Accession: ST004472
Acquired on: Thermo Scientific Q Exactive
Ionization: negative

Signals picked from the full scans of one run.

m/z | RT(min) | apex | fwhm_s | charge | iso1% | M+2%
332.939 | 14.40 | 4.6e4 | 16 | - | - | -
216.994 | 14.42 | 7.2e4 | 23 | - | - | -
145.098 | 14.42 | 4.2e4 | 110 | - | - | -
156.969 | 14.47 | 8.2e4 | 17 | - | - | -
106.041 | 14.49 | 5.6e4 | 24 | - | - | -
121.014 | 14.49 | 4.3e4 | 6 | - | - | -
160.949 | 14.54 | 2.4e5 | 33 | - | - | -
116.959 | 14.54 | 1.4e5 | 33 | - | - | -
155.065 | 14.56 | 1.3e5 | 11 | - | - | -
156.929 | 14.58 | 3.9e5 | 10 | - | - | -
120.012 | 14.61 | 7.9e4 | 34 | - | - | -
161.944 | 14.61 | 5.4e4 | 23 | - | - | -
93.046 | 14.63 | 8.9e4 | 27 | - | - | -
96.969 | 14.66 | 8.9e4 | 30 | - | - | -
110.072 | 14.66 | 4.5e4 | 24 | - | - | -
76.970 | 14.68 | 2.2e5 | 31 | - | - | -
95.980 | 14.68 | 1.4e5 | 31 | 1 | 15 | -
255.014 | 14.68 | 5.1e4 | 14 | - | - | -
117.955 | 14.68 | 4.3e4 | 27 | - | - | -
136.892 | 14.71 | 2.5e5 | 20 | - | - | -
162.940 | 14.71 | 1.9e5 | 17 | - | - | -
77.015 | 14.71 | 1.4e5 | 14 | - | - | -
270.003 | 14.71 | 1.1e5 | 23 | - | - | -
220.887 | 14.71 | 9.0e4 | 7 | - | - | -
236.918 | 14.71 | 8.2e4 | 11 | - | - | -
318.864 | 14.71 | 5.5e4 | 7 | - | - | -
365.051 | 14.71 | 5.4e4 | 19 | - | - | -
189.013 | 14.73 | 1.5e5 | 10 | - | - | -
278.929 | 14.73 | 1.1e5 | 9 | - | - | -
135.895 | 14.73 | 8.8e4 | 19 | - | - | -
96.977 | 14.73 | 8.2e4 | 28 | - | - | -
144.975 | 14.73 | 7.4e4 | 4 | - | - | -
188.905 | 14.73 | 6.5e4 | 23 | - | - | -
302.890 | 14.73 | 6.1e4 | 6 | - | - | -
248.072 | 14.73 | 4.6e4 | 14 | - | - | -
360.932 | 14.73 | 4.5e4 | 6 | - | - | -
220.944 | 14.75 | 1.5e5 | 7 | - | - | -
286.916 | 14.75 | 8.9e4 | 7 | - | - | -
156.005 | 14.75 | 8.0e4 | 27 | - | - | -
239.040 | 14.75 | 6.4e4 | 8 | - | - | -
204.913 | 14.75 | 5.6e4 | 6 | - | - | -
336.971 | 14.75 | 4.4e4 | 7 | - | - | -
196.983 | 14.78 | 2.1e5 | 10 | - | - | -
302.947 | 14.78 | 9.9e4 | 7 | - | - | -
294.960 | 14.78 | 5.7e4 | 7 | - | - | -
134.973 | 14.78 | 4.6e4 | 7 | - | - | -
176.044 | 14.78 | 4.2e4 | 7 | - | - | -
262.955 | 14.80 | 4.3e5 | 8 | - | - | -
96.976 | 14.80 | 4.1e5 | 44 | - | - | -
99.926 | 14.80 | 2.9e5 | 6 | - | - | -
101.981 | 14.80 | 2.6e5 | 4 | - | - | -
100.010 | 14.80 | 1.9e5 | 12 | - | - | -
195.906 | 14.80 | 1.9e5 | 10 | - | - | -
100.985 | 14.80 | 1.6e5 | 10 | - | - | -
118.927 | 14.80 | 1.5e5 | 4 | - | - | -
159.939 | 14.80 | 1.5e5 | 4 | - | - | -
99.038 | 14.80 | 1.1e5 | 7 | - | - | -
237.953 | 14.80 | 1.0e5 | 7 | - | - | -
162.960 | 14.80 | 7.9e4 | 7 | - | - | -
294.000 | 14.80 | 6.9e4 | 7 | - | - | -
272.883 | 14.80 | 6.8e4 | 8 | - | - | -
188.939 | 14.80 | 6.4e4 | 6 | - | - | -
156.944 | 14.80 | 5.8e4 | 6 | - | - | -
368.919 | 14.80 | 5.8e4 | 6 | - | - | -
310.935 | 14.80 | 5.2e4 | 7 | - | - | -
208.020 | 14.80 | 4.7e4 | 8 | - | - | -
278.986 | 14.82 | 4.7e5 | 10 | - | - | -
224.165 | 14.82 | 4.2e5 | 7 | - | - | -
426.961 | 14.82 | 2.8e5 | 11 | - | - | -
344.958 | 14.82 | 2.7e5 | 8 | - | - | -
232.979 | 14.82 | 2.2e5 | 6 | - | - | -
270.942 | 14.82 | 1.6e5 | 8 | - | - | -
156.001 | 14.82 | 1.5e5 | 40 | - | - | -
173.957 | 14.82 | 1.3e5 | 6 | - | - | -
178.983 | 14.82 | 1.1e5 | 8 | - | - | -
168.066 | 14.82 | 9.2e4 | 10 | - | - | -
197.994 | 14.82 | 8.6e4 | 8 | - | - | -
384.951 | 14.82 | 8.2e4 | 8 | - | - | -
466.953 | 14.82 | 6.5e4 | 6 | - | - | -
98.974 | 14.82 | 6.3e4 | 11 | - | - | -
130.060 | 14.82 | 6.1e4 | 123 | - | - | -
556.943 | 14.82 | 6.0e4 | 8 | - | - | -
392.938 | 14.82 | 5.3e4 | 7 | - | - | -
712.962 | 14.82 | 4.8e4 | 6 | - | - | -
434.948 | 14.85 | 2.1e5 | 10 | - | - | -
352.945 | 14.85 | 2.0e5 | 8 | - | - | -
227.005 | 14.85 | 1.4e5 | 7 | - | - | -
235.181 | 14.85 | 1.2e5 | 8 | - | - | -
313.171 | 14.85 | 1.1e5 | 10 | - | - | -
283.028 | 14.85 | 8.2e4 | 18 | - | - | -
257.015 | 14.85 | 7.0e4 | 8 | - | - | -
103.957 | 14.85 | 6.1e4 | 11 | - | - | -
548.956 | 14.85 | 5.5e4 | 6 | - | - | -
180.037 | 14.87 | 4.4e5 | 12 | 1 | 20 | -
442.992 | 14.87 | 3.6e5 | 11 | - | - | -
166.983 | 14.87 | 3.2e5 | 11 | - | - | -
236.065 | 14.87 | 3.2e5 | 16 | - | - | -
516.951 | 14.87 | 2.7e5 | 10 | - | - | -
352.213 | 14.87 | 1.7e5 | 6 | - | - | -
137.027 | 14.87 | 1.6e5 | 11 | - | - | -
258.986 | 14.87 | 1.5e5 | 15 | - | - | -
224.999 | 14.87 | 1.4e5 | 19 | - | - | -
183.013 | 14.87 | 1.3e5 | 16 | - | - | -
245.097 | 14.87 | 1.2e5 | 7 | - | - | -
425.004 | 14.87 | 1.2e5 | 16 | - | - | -
156.028 | 14.87 | 1.1e5 | 6 | - | - | -
267.090 | 14.87 | 1.1e5 | 7 | - | - | -
82.003 | 14.87 | 1.1e5 | 14 | - | - | -
101.006 | 14.87 | 9.1e4 | 16 | - | - | -
136.991 | 14.87 | 9.0e4 | 62 | - | - | -
212.090 | 14.87 | 8.8e4 | 21 | - | - | -
268.041 | 14.87 | 7.8e4 | 15 | - | - | -
120.016 | 14.89 | 4.6e5 | 13 | - | - | -
598.954 | 14.89 | 3.9e5 | 12 | - | - | -
201.020 | 14.89 | 3.3e5 | 8 | - | - | -
197.048 | 14.89 | 3.1e5 | 11 | - | - | -
508.964 | 14.89 | 2.6e5 | 10 | - | - | -
524.995 | 14.89 | 2.1e5 | 8 | - | - | -
265.075 | 14.89 | 2.1e5 | 8 | - | - | -
395.174 | 14.89 | 1.2e5 | 8 | - | - | -
282.057 | 14.89 | 1.2e5 | 14 | - | - | -
117.001 | 14.89 | 1.2e5 | 8 | - | - | -
681.961 | 14.89 | 1.2e5 | 15 | - | - | -
156.998 | 14.89 | 1.1e5 | 13 | - | - | -
350.044 | 14.89 | 1.1e5 | 16 | - | - | -
137.024 | 14.89 | 9.1e4 | 148 | - | - | -
258.047 | 14.89 | 8.5e4 | 8 | - | - | -
343.001 | 14.92 | 3.3e5 | 12 | - | - | -
590.967 | 14.92 | 2.9e5 | 12 | - | - | -
225.994 | 14.92 | 2.2e5 | 6 | - | - | -
390.000 | 14.92 | 2.1e5 | 11 | - | - | -
606.970 | 14.92 | 2.0e5 | 7 | - | - | -
155.027 | 14.92 | 1.9e5 | 33 | - | - | -
565.968 | 14.92 | 1.9e5 | 13 | - | - | -
576.972 | 14.92 | 1.9e5 | 13 | - | - | -
638.947 | 14.92 | 1.6e5 | 6 | - | - | -
345.219 | 14.92 | 1.6e5 | 14 | - | - | -
836.976 | 14.92 | 1.6e5 | 10 | - | - | -
720.950 | 14.92 | 1.1e5 | 10 | - | - | -
375.179 | 14.92 | 1.1e5 | 11 | - | - | -
198.075 | 14.92 | 1.1e5 | 4 | - | - | -
582.980 | 14.92 | 1.1e5 | 6 | - | - | -
166.993 | 14.92 | 4.8e4 | 13 | - | - | -
658.976 | 14.94 | 4.0e5 | 15 | - | - | -
731.012 | 14.94 | 3.6e5 | 11 | - | - | -
280.978 | 14.94 | 3.2e5 | 12 | - | - | -
904.984 | 14.94 | 2.4e5 | 18 | - | - | -
884.955 | 14.94 | 2.3e5 | 7 | - | - | -
927.968 | 14.94 | 2.2e5 | 9 | - | - | -
754.974 | 14.94 | 2.1e5 | 10 | - | - | -
802.953 | 14.94 | 1.9e5 | 7 | 1 | 79 | -
171.027 | 14.94 | 1.8e5 | 14 | - | - | -
307.997 | 14.94 | 1.3e5 | 7 | - | - | -
676.964 | 14.94 | 1.1e5 | 10 | - | - | -
504.970 | 14.96 | 3.5e5 | 11 | - | - | -
822.981 | 14.96 | 3.3e5 | 9 | - | - | -
672.970 | 14.96 | 2.4e5 | 11 | - | - | -
141.045 | 14.96 | 2.2e5 | 11 | - | - | -
639.955 | 14.96 | 2.1e5 | 8 | - | - | -
299.006 | 14.96 | 2.1e5 | 15 | - | - | -
493.492 | 14.96 | 2.0e5 | 8 | - | - | -
344.812 | 14.96 | 1.7e5 | 18 | - | - | -
82.003 | 14.96 | 1.6e5 | 9 | - | - | -
374.013 | 14.96 | 1.5e5 | 12 | - | - | -
507.007 | 14.96 | 1.4e5 | 14 | - | - | -
524.966 | 14.96 | 1.4e5 | 10 | - | - | -
554.991 | 14.96 | 1.3e5 | 14 | - | - | -
595.491 | 14.96 | 1.3e5 | 9 | - | - | -
262.875 | 14.96 | 1.1e5 | 31 | - | - | -
125.993 | 14.96 | 7.3e4 | 13 | - | - | -
118.969 | 14.98 | 3.4e5 | 27 | - | - | -
721.959 | 14.98 | 2.6e5 | 9 | - | - | -
587.475 | 14.98 | 2.0e5 | 8 | - | - | -
813.015 | 14.98 | 2.0e5 | 9 | - | - | -
97.026 | 14.98 | 7.8e4 | 14 | - | - | -
426.738 | 14.98 | 7.1e4 | 15 | - | - | -
305.082 | 14.98 | 7.1e4 | 7 | - | - | -
99.038 | 14.98 | 6.3e4 | 16 | - | - | -
568.985 | 14.98 | 6.1e4 | 13 | - | - | -
432.047 | 14.98 | 6.1e4 | 12 | - | - | -
545.972 | 15.01 | 4.0e5 | 12 | 2 | 41 | -
751.482 | 15.01 | 3.7e5 | 11 | - | - | -
647.971 | 15.01 | 2.9e5 | 6 | - | - | -
141.048 | 15.01 | 2.5e5 | 10 | - | - | -
688.973 | 15.01 | 2.2e5 | 9 | - | - | -
180.932 | 15.01 | 1.5e5 | 15 | - | - | -
918.978 | 15.01 | 1.4e5 | 7 | - | - | -
262.877 | 15.01 | 1.4e5 | 14 | - | - | -
456.017 | 15.01 | 5.6e4 | 8 | - | - | -
860.995 | 15.03 | 3.4e5 | 27 | - | - | -
885.964 | 15.03 | 2.9e5 | 6 | - | - | -
554.015 | 15.03 | 2.2e5 | 12 | - | - | -
412.992 | 15.03 | 2.1e5 | 12 | - | - | -
265.016 | 15.03 | 2.0e5 | 12 | - | - | -
845.465 | 15.03 | 1.4e5 | 6 | - | - | -
621.008 | 15.03 | 7.1e4 | 6 | - | - | -
364.060 | 15.03 | 6.9e4 | 12 | - | - | -
648.473 | 15.03 | 6.7e4 | 6 | - | - | -
95.025 | 15.03 | 6.6e4 | 6 | - | - | -
347.019 | 15.04 | 4.4e5 | 14 | - | - | -
740.979 | 15.04 | 3.5e5 | 15 | - | - | -
833.483 | 15.04 | 2.7e5 | 6 | - | - | -
636.492 | 15.04 | 1.5e5 | 9 | - | - | -
592.976 | 15.04 | 1.5e5 | 7 | - | - | -
966.958 | 15.04 | 8.1e4 | 11 | - | - | -
792.985 | 15.04 | 7.6e4 | 7 | - | - | -
576.998 | 15.05 | 3.2e5 | 22 | - | - | -
512.986 | 15.05 | 2.7e5 | 16 | - | - | -
763.964 | 15.05 | 1.9e5 | 6 | - | - | -
554.489 | 15.05 | 1.7e5 | 8 | - | - | -
996.988 | 15.05 | 1.6e5 | 10 | - | - | -
140.983 | 15.05 | 1.4e5 | 6 | - | - | -
486.006 | 15.05 | 1.4e5 | 13 | - | - | -
563.514 | 15.05 | 1.4e5 | 2 | - | - | -
140.910 | 15.05 | 1.3e5 | 21 | - | - | -
927.465 | 15.05 | 1.2e5 | 10 | - | - | -
142.074 | 15.06 | 4.8e5 | 19 | - | - | -
669.478 | 15.06 | 2.8e5 | 11 | - | - | -
646.017 | 15.06 | 2.1e5 | 4 | - | - | -
826.517 | 15.06 | 1.5e5 | 11 | - | - | -
608.989 | 15.06 | 1.3e5 | 8 | - | - | -
908.017 | 15.06 | 1.2e5 | 4 | - | - | -
729.974 | 15.07 | 1.9e5 | 5 | - | - | -
915.987 | 15.07 | 1.5e5 | 8 | - | - | -
113.993 | 15.07 | 1.4e5 | 3 | - | - | -
892.527 | 15.07 | 6.1e4 | 6 | - | - | -
757.042 | 15.08 | 2.0e5 | 4 | - | - | -
198.975 | 15.08 | 1.4e5 | 10 | - | - | -
710.480 | 15.09 | 4.4e5 | 4 | - | - | -
955.986 | 15.09 | 3.7e5 | 12 | - | - | -
676.993 | 15.09 | 3.1e5 | 2 | - | - | -
837.997 | 15.09 | 2.0e5 | 4 | - | - | -
659.001 | 15.10 | 3.5e5 | 11 | - | - | -
616.997 | 15.10 | 2.6e5 | 4 | - | - | -
203.032 | 15.10 | 1.7e5 | 4 | - | - | -
763.462 | 15.10 | 1.4e5 | 10 | - | - | -
381.009 | 15.10 | 1.2e5 | 26 | - | - | -
568.009 | 15.11 | 1.4e5 | 8 | - | - | -
914.985 | 15.11 | 3.9e5 | 18 | 2 | 86 | -
619.019 | 15.11 | 2.8e5 | 4 | - | - | -
717.018 | 15.11 | 2.7e5 | 4 | - | - | -
967.965 | 15.11 | 2.6e5 | 13 | - | - | -
721.959 | 15.11 | 1.5e5 | 3 | - | - | -
318.068 | 15.11 | 1.4e5 | 9 | - | - | -
704.001 | 15.11 | 1.4e5 | 6 | - | - | -
526.987 | 15.11 | 8.0e4 | 4 | - | - | -
210.007 | 15.11 | 5.9e4 | 13 | - | - | -
956.488 | 15.12 | 2.2e5 | 8 | - | - | -
141.047 | 15.12 | 2.1e5 | 2 | - | - | -
119.035 | 15.13 | 1.5e5 | 5 | - | - | -
945.509 | 15.13 | 1.5e5 | 3 | - | - | -
72.072 | 15.13 | 5.0e4 | 10 | - | - | -
740.502 | 15.14 | 1.9e5 | 8 | - | - | -
82.003 | 15.14 | 1.8e5 | 4 | - | - | -
140.994 | 15.14 | 1.6e5 | 7 | - | - | -
263.149 | 15.14 | 1.3e5 | 39 | - | - | -
223.058 | 15.14 | 1.3e5 | 9 | - | - | -
141.050 | 15.14 | 1.2e5 | 3 | - | - | -
456.017 | 15.14 | 7.2e4 | 3 | - | - | -
632.526 | 15.15 | 2.3e5 | 14 | - | - | -
140.982 | 15.15 | 2.0e5 | 6 | - | - | -
710.981 | 15.15 | 1.5e5 | 4 | - | - | -
199.170 | 15.15 | 8.4e4 | 8 | - | - | -
800.048 | 15.15 | 6.9e4 | 3 | - | - | -
985.508 | 15.16 | 3.6e5 | 9 | - | - | -
636.043 | 15.16 | 2.8e5 | 3 | - | - | -
104.035 | 15.16 | 1.9e5 | 3 | - | - | -
537.016 | 15.17 | 4.5e5 | 23 | - | - | -
635.991 | 15.17 | 3.8e5 | 18 | - | - | -
669.478 | 15.17 | 3.8e5 | 2 | 2 | 47 | -
604.516 | 15.17 | 3.4e5 | 7 | - | - | -
961.000 | 15.17 | 2.1e5 | 5 | - | - | -
674.538 | 15.17 | 1.9e5 | 4 | - | - | -
345.221 | 15.17 | 1.7e5 | 18 | - | - | -
344.810 | 15.17 | 1.3e5 | 24 | - | - | -
563.514 | 15.17 | 8.7e4 | 7 | - | - | -
176.983 | 15.17 | 8.0e4 | 3 | - | - | -
920.499 | 15.17 | 7.8e4 | 11 | - | - | -
792.482 | 15.18 | 3.5e5 | 15 | - | - | -
963.051 | 15.18 | 2.2e5 | 4 | - | - | -
387.785 | 15.18 | 1.7e5 | 10 | - | - | -
851.528 | 15.18 | 1.6e5 | 4 | - | - | -
646.018 | 15.19 | 2.9e5 | 5 | - | - | -
915.486 | 15.19 | 2.4e5 | 3 | - | - | -
224.165 | 15.19 | 1.8e5 | 4 | - | - | -
621.008 | 15.19 | 9.3e4 | 3 | - | - | -
838.497 | 15.20 | 1.7e5 | 3 | - | - | -
908.519 | 15.20 | 7.9e4 | 7 | - | - | -
874.485 | 15.21 | 3.2e5 | 8 | - | - | -
141.048 | 15.21 | 2.5e5 | 15 | - | - | -
292.011 | 15.21 | 2.2e5 | 5 | - | - | -
621.997 | 15.21 | 1.6e5 | 3 | - | - | -
223.916 | 15.21 | 1.5e5 | 20 | - | - | -
755.994 | 15.21 | 1.4e5 | 8 | - | - | -
82.003 | 15.22 | 2.4e5 | 3 | - | - | -
157.011 | 15.22 | 2.3e5 | 6 | - | - | -
587.475 | 15.22 | 9.3e4 | 5 | - | - | -
115.076 | 15.23 | 1.7e5 | 8 | - | - | -
101.024 | 15.23 | 9.6e4 | 7 | - | - | -
703.011 | 15.24 | 3.9e5 | 7 | - | - | -
594.989 | 15.24 | 3.8e5 | 5 | - | - | -
280.978 | 15.24 | 2.4e5 | 18 | - | - | -
444.984 | 15.24 | 2.1e5 | 8 | - | - | -
526.987 | 15.24 | 1.7e5 | 2 | - | - | -
792.984 | 15.24 | 1.7e5 | 4 | - | - | -
212.090 | 15.24 | 8.0e4 | 6 | - | - | -
105.989 | 15.24 | 5.5e4 | 6 | - | - | -
534.493 | 15.25 | 4.4e5 | 7 | - | - | -
563.013 | 15.25 | 3.2e5 | 6 | - | - | -
833.483 | 15.25 | 3.1e5 | 6 | - | - | -
362.982 | 15.25 | 3.0e5 | 6 | - | - | -
140.985 | 15.25 | 2.5e5 | 3 | - | - | -
945.008 | 15.25 | 2.2e5 | 6 | - | - | -
504.995 | 15.25 | 2.1e5 | 4 | - | - | -
839.546 | 15.25 | 1.7e5 | 4 | - | - | -
885.965 | 15.25 | 1.6e5 | 3 | - | - | -
942.996 | 15.25 | 8.2e4 | 21 | - | - | -
352.212 | 15.25 | 6.4e4 | 6 | - | - | -
210.007 | 15.25 | 5.2e4 | 3 | - | - | -
200.054 | 15.25 | 2.3e5 | 8 | - | - | -
880.546 | 15.25 | 1.5e5 | 4 | - | - | -
909.020 | 15.25 | 7.5e4 | 3 | - | - | -
669.479 | 15.26 | 4.7e5 | 2 | - | - | -
140.992 | 15.26 | 4.7e5 | 9 | - | - | -
141.049 | 15.26 | 1.9e5 | 6 | - | - | -
388.275 | 15.26 | 1.8e5 | 26 | - | - | -
605.017 | 15.26 | 8.5e4 | 8 | - | - | -
387.113 | 15.26 | 8.4e4 | 4 | - | - | -
387.104 | 15.26 | 6.9e4 | 4 | - | - | -
905.009 | 15.27 | 3.4e5 | 20 | - | - | -
769.523 | 15.27 | 2.4e5 | 5 | - | - | -
304.962 | 15.27 | 1.7e5 | 4 | - | - | -
974.029 | 15.28 | 3.6e5 | 20 | - | - | -
374.006 | 15.28 | 1.9e5 | 3 | - | - | -
304.969 | 15.28 | 1.9e5 | 6 | - | - | -
141.123 | 15.28 | 1.9e5 | 14 | - | - | -
306.198 | 15.28 | 1.8e5 | 20 | - | - | -
595.491 | 15.28 | 1.8e5 | 6 | - | - | -
197.048 | 15.28 | 9.3e4 | 7 | - | - | -
469.707 | 15.28 | 8.9e4 | 23 | - | - | -
800.048 | 15.28 | 7.8e4 | 4 | - | - | -
80.925 | 15.28 | 7.2e4 | 7 | - | - | -
104.035 | 15.28 | 6.0e4 | 6 | - | - | -
308.031 | 15.29 | 4.5e5 | 27 | - | - | -
82.003 | 15.29 | 3.6e5 | 2 | - | - | -
699.001 | 15.29 | 3.5e5 | 7 | - | - | -
140.985 | 15.29 | 3.1e5 | 7 | - | - | -
674.538 | 15.29 | 2.8e5 | 4 | - | - | -
908.517 | 15.29 | 2.1e5 | 6 | - | - | -
305.083 | 15.29 | 1.9e5 | 8 | - | - | -
456.017 | 15.29 | 9.8e4 | 6 | - | - | -
744.012 | 15.30 | 3.8e5 | 11 | 2 | 55 | -
632.530 | 15.30 | 3.4e5 | 15 | - | - | -
874.486 | 15.30 | 2.4e5 | 4 | - | - | -
305.857 | 15.30 | 2.2e5 | 15 | - | - | -
226.027 | 15.30 | 2.1e5 | 16 | - | - | -
158.939 | 15.30 | 2.0e5 | 6 | - | - | -
949.019 | 15.30 | 1.7e5 | 5 | - | - | -
113.993 | 15.30 | 5.7e4 | 4 | - | - | -
955.987 | 15.31 | 2.8e5 | 3 | - | - | -
892.527 | 15.31 | 2.4e5 | 2 | - | - | -
319.038 | 15.31 | 7.9e4 | 4 | - | - | -
526.987 | 15.32 | 1.6e5 | 10 | - | - | -
221.030 | 15.32 | 9.7e4 | 6 | - | - | -
141.048 | 15.33 | 3.0e5 | 9 | - | - | -
974.531 | 15.33 | 2.0e5 | 4 | - | - | -
140.982 | 15.33 | 1.6e5 | 6 | - | - | -
505.767 | 15.33 | 6.8e4 | 11 | - | - | -
826.015 | 15.34 | 3.5e5 | 8 | 2 | 53 | -
785.515 | 15.34 | 1.8e5 | 4 | - | - | -
851.526 | 15.34 | 1.8e5 | 8 | - | - | -
577.548 | 15.34 | 1.0e5 | 26 | - | - | -
662.009 | 15.35 | 2.9e5 | 6 | - | - | -
701.023 | 15.35 | 2.5e5 | 12 | - | - | -
621.008 | 15.35 | 1.7e5 | 7 | - | - | -
85.595 | 15.35 | 8.7e4 | 25 | - | - | -
97.026 | 15.36 | 7.1e4 | 12 | - | - | -
552.450 | 15.36 | 5.9e4 | 5 | - | - | -
551.440 | 15.37 | 4.6e5 | 24 | - | - | -
703.011 | 15.37 | 4.5e5 | 5 | - | - | -
124.001 | 15.37 | 4.3e5 | 19 | - | - | -
550.615 | 15.37 | 4.3e5 | 27 | - | - | -
933.028 | 15.37 | 3.3e5 | 17 | - | - | -
292.003 | 15.37 | 2.9e5 | 3 | - | - | -
472.003 | 15.37 | 2.7e5 | 6 | - | - | -
987.012 | 15.37 | 2.6e5 | 3 | - | - | -
155.032 | 15.37 | 2.3e5 | 12 | - | - | -
715.646 | 15.37 | 1.7e5 | 11 | - | - | -
222.985 | 15.37 | 1.0e5 | 12 | - | - | -
985.507 | 15.38 | 2.7e5 | 3 | - | - | -
919.999 | 15.38 | 2.1e5 | 4 | - | - | -
140.009 | 15.38 | 2.0e5 | 10 | - | - | -
715.654 | 15.38 | 1.2e5 | 7 | - | - | -
72.072 | 15.38 | 6.1e4 | 11 | - | - | -
633.546 | 15.39 | 3.0e5 | 19 | - | - | -
292.011 | 15.39 | 2.1e5 | 5 | - | - | -
744.513 | 15.39 | 9.4e4 | 7 | - | - | -
563.514 | 15.39 | 8.4e4 | 7 | - | - | -
605.016 | 15.39 | 7.7e4 | 8 | - | - | -
897.496 | 15.39 | 3.6e5 | 34 | - | - | -
